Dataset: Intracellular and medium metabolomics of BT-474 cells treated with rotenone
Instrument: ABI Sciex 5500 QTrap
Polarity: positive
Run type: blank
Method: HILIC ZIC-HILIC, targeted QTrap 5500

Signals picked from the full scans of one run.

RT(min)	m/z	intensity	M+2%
3.68	86.096	2.1e3	-
3.77	69.070	9.0e2	-
4.10	69.070	1.2e3	-
4.44	86.096	4.7e3	-
4.45	69.070	3.0e3	-
4.63	86.096	1.5e3	-
4.69	69.070	1.2e3	-
4.70	86.096	1.4e3	-
4.97	69.070	1.0e3	-
6.47	76.039	3.3e4	-
6.83	122.027	7.7e4	-
7.29	90.055	7.2e4	-
10.11	60.080	2.6e3	-
